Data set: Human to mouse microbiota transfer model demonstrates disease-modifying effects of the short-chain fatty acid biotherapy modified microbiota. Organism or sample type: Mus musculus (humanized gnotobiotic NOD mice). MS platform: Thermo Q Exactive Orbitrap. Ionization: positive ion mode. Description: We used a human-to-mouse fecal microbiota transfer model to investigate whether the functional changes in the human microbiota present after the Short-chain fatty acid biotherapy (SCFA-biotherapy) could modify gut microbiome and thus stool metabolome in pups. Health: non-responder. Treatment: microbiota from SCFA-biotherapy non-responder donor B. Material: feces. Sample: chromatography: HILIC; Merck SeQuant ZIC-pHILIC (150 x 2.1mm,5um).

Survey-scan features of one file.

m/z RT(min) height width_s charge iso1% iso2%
238.094 10.14 3.3e6 20 - - -
200.129 10.14 1.6e6 19 - - -
204.162 10.14 1.6e6 6 - - -
335.145 10.14 1.5e6 57 - - -
216.098 10.14 1.4e6 44 - - -
285.144 10.14 1.1e6 34 - - -
307.132 10.15 3.4e6 12 - - -
337.139 10.15 3.0e6 44 - - -
243.087 10.17 4.0e6 29 - - -
355.149 10.17 2.5e6 29 - - -
389.240 10.17 1.2e6 32 - - -
221.154 10.18 1.8e6 20 - - -
317.147 10.18 1.3e6 10 - - -
430.180 10.18 1.0e6 14 - - -
203.144 10.20 3.4e6 35 - - -
160.061 10.20 2.6e6 14 - - -
415.179 10.20 1.9e6 6 - - -
233.066 10.20 1.2e6 28 - - -
151.097 10.20 1.2e6 14 - - -
222.113 10.20 1.1e6 21 - - -
367.166 10.20 1.1e6 9 - - -
395.181 10.20 1.0e6 26 - - -
406.183 10.21 3.5e6 32 - - -
114.066 10.23 4.9e6 15 - - -
358.162 10.23 2.0e6 19 - - -
255.107 10.23 1.9e6 23 - - -
414.202 10.23 1.8e6 18 - - -
341.263 10.23 1.3e6 15 - - -
216.134 10.23 1.1e6 19 - - -
194.082 10.24 5.6e6 30 - - -
214.108 10.24 5.0e6 13 - - -
375.176 10.24 2.9e6 15 - - -
431.179 10.24 2.6e6 15 - - -
222.088 10.24 2.3e6 28 - - -
374.156 10.24 1.5e6 13 - - -
463.207 10.24 1.0e6 5 - - -
275.197 10.26 5.6e6 15 1 19 -
541.340 10.26 4.2e6 48 - - -
314.160 10.26 3.3e6 66 - - -
244.130 10.26 3.2e6 15 - - -
283.129 10.26 2.5e6 25 - - -
204.046 10.26 2.2e6 10 - - -
173.081 10.26 1.5e6 21 - - -
184.108 10.26 1.4e6 14 - - -
321.144 10.26 1.4e6 8 - - -
455.190 10.26 1.4e6 9 - - -
110.060 10.26 1.4e6 22 - - -
354.166 10.26 1.1e6 27 - - -
188.056 10.26 1.0e6 15 - - -
284.137 10.27 5.1e6 15 - - -
226.119 10.27 2.7e6 14 - - -
350.183 10.27 1.5e6 18 - - -
453.159 10.27 1.3e6 14 - - -
274.093 10.29 2.6e6 38 - - -
407.183 10.29 1.3e6 46 - - -
243.097 10.29 1.0e6 9 - - -
153.055 10.29 1.0e6 10 - - -
306.155 10.30 3.5e6 25 - - -
212.104 10.30 2.3e6 16 - - -
399.084 10.30 1.5e6 15 - - -
287.173 10.30 1.2e6 16 - - -
218.093 10.32 2.6e6 21 - - -
258.145 10.32 2.3e6 17 - - -
266.186 10.32 2.1e6 12 - - -
206.045 10.32 1.9e6 17 - - -
219.087 10.32 1.2e6 28 - - -
115.076 10.32 1.1e6 21 - - -
263.132 10.32 1.0e6 6 - - -
178.061 10.33 3.7e6 17 - - -
219.098 10.33 2.3e6 32 - - -
218.049 10.33 1.5e6 24 - - -
379.177 10.33 1.3e6 17 - - -
377.102 10.33 1.3e6 16 - - -
328.124 10.33 1.2e6 15 - - -
273.117 10.35 2.2e6 30 - - -
196.005 10.35 2.2e6 12 - - -
447.217 10.35 2.0e6 21 - - -
123.040 10.35 1.2e6 14 - - -
225.077 10.35 1.1e6 54 - - -
263.065 10.35 1.1e6 12 - - -
383.145 10.35 1.0e6 5 - - -
220.118 10.36 4.1e6 53 - - -
318.167 10.36 3.5e6 13 - - -
115.087 10.36 3.5e6 15 - - -
228.074 10.36 2.2e6 38 - - -
486.304 10.36 1.7e6 18 - - -
264.087 10.36 1.1e6 32 - - -
174.015 10.36 1.1e6 15 - - -
309.145 10.38 3.0e6 22 - - -
304.120 10.38 2.4e6 19 - - -
176.018 10.38 2.4e6 12 - - -
224.077 10.38 1.9e6 21 - - -
465.196 10.38 1.8e6 28 - - -
348.129 10.38 1.3e6 42 - - -
346.162 10.38 1.1e6 8 - - -
160.576 10.39 2.0e6 15 - - -
321.107 10.39 1.5e6 13 - - -
401.167 10.39 1.5e6 18 - - -
209.129 10.39 1.2e6 47 - - -
256.149 10.39 1.1e6 9 - - -
241.119 10.41 2.4e6 31 - - -
204.162 10.41 2.3e6 11 - - -
305.117 10.41 2.3e6 11 - - -
132.112 10.41 1.7e6 11 - - -
334.192 10.41 1.5e6 12 - - -
201.077 10.41 1.3e6 25 - - -
303.138 10.41 1.3e6 9 - - -
180.066 10.41 1.2e6 22 - - -
132.066 10.41 1.1e6 25 - - -
415.176 10.42 1.3e6 13 - - -
323.124 10.44 2.1e6 26 - - -
167.599 10.44 2.1e6 17 - - -
188.103 10.44 1.6e6 25 - - -
334.149 10.44 1.1e6 16 - - -
342.119 10.44 1.1e6 16 - - -
289.119 10.44 1.1e6 10 - - -
286.113 10.44 1.0e6 9 - - -
132.083 10.45 2.5e6 6 - - -
243.656 10.45 2.5e6 15 - - -
294.096 10.45 2.1e6 25 - - -
132.120 10.45 2.1e6 19 - - -
391.187 10.45 2.0e6 15 - - -
353.154 10.45 1.4e6 28 - - -
353.172 10.45 1.2e6 5 - - -
387.108 10.45 1.1e6 9 - - -
341.171 10.47 2.2e6 15 - - -
232.130 10.47 1.9e6 19 - - -
152.071 10.47 1.1e6 44 - - -
370.161 10.48 2.2e6 20 - - -
132.091 10.48 2.0e6 8 - - -
221.093 10.48 1.9e6 33 - - -
189.124 10.48 1.3e6 6 - - -
432.151 10.48 1.0e6 18 - - -
162.113 10.50 4.8e6 22 - - -
260.161 10.50 2.9e6 15 - - -
132.086 10.50 2.0e6 15 - - -
92.110 10.50 1.9e6 15 - - -
434.275 10.50 1.7e6 25 - - -
132.117 10.50 1.5e6 7 - - -
324.110 10.50 1.2e6 9 - - -
325.139 10.50 1.1e6 11 - - -
410.202 10.51 2.7e6 14 - - -
467.251 10.51 2.0e6 17 - - -
475.193 10.51 1.8e6 19 - - -
344.147 10.51 1.7e6 21 - - -
219.134 10.51 1.3e6 16 - - -
198.113 10.51 1.2e6 19 - - -
220.083 10.51 1.2e6 15 - - -
399.208 10.51 1.1e6 10 - - -
100.076 10.51 1.1e6 24 - - -
366.165 10.53 4.5e6 14 - - -
236.103 10.53 2.7e6 17 - - -
366.140 10.53 1.7e6 38 - - -
142.086 10.53 1.7e6 16 - - -
343.144 10.53 1.5e6 17 - - -
271.141 10.53 1.5e6 23 - - -
186.089 10.53 1.3e6 24 - - -
369.130 10.53 1.1e6 16 - - -
221.114 10.55 4.8e6 14 - - -
322.140 10.55 3.7e6 19 - - -
188.103 10.55 1.8e6 7 - - -
267.096 10.55 1.2e6 19 - - -
133.100 10.55 1.2e6 9 - - -
398.204 10.56 4.9e6 17 - - -
248.051 10.56 2.2e6 16 - - -
456.208 10.56 2.1e6 13 - - -
374.217 10.56 1.1e6 15 - - -
242.043 10.58 3.3e6 38 - - -
316.170 10.58 3.0e6 16 - - -
452.178 10.58 1.8e6 30 - - -
291.133 10.58 1.5e6 7 - - -
268.082 10.58 1.5e6 98 - - -
223.108 10.58 1.4e6 41 - - -
390.176 10.58 1.0e6 8 - - -
251.103 10.59 4.1e6 28 - - -
142.050 10.59 2.3e6 43 - - -
239.104 10.59 2.2e6 16 - - -
483.247 10.59 1.8e6 13 - - -
320.134 10.59 1.5e6 26 - - -
263.132 10.59 1.4e6 18 - - -
217.108 10.59 1.1e6 32 - - -
122.060 10.59 1.0e6 15 - - -
210.087 10.61 3.8e6 29 - - -
326.145 10.61 2.9e6 26 - - -
504.169 10.61 2.2e6 29 - - -
359.158 10.61 1.7e6 14 - - -
165.103 10.61 1.5e6 18 - - -
310.129 10.61 1.3e6 25 - - -
230.084 10.61 1.3e6 8 - - -
250.073 10.61 1.2e6 13 - - -
209.092 10.61 1.1e6 19 - - -
449.232 10.62 4.6e6 14 1 24 -
323.144 10.62 1.8e6 32 - - -
420.162 10.62 1.4e6 19 - - -
236.079 10.62 1.1e6 12 - - -
175.108 10.64 2.6e6 24 - - -
146.081 10.64 2.4e6 16 - - -
426.739 10.64 1.5e6 16 - - -
238.129 10.64 1.3e6 19 - - -
437.240 10.64 1.1e6 15 - - -
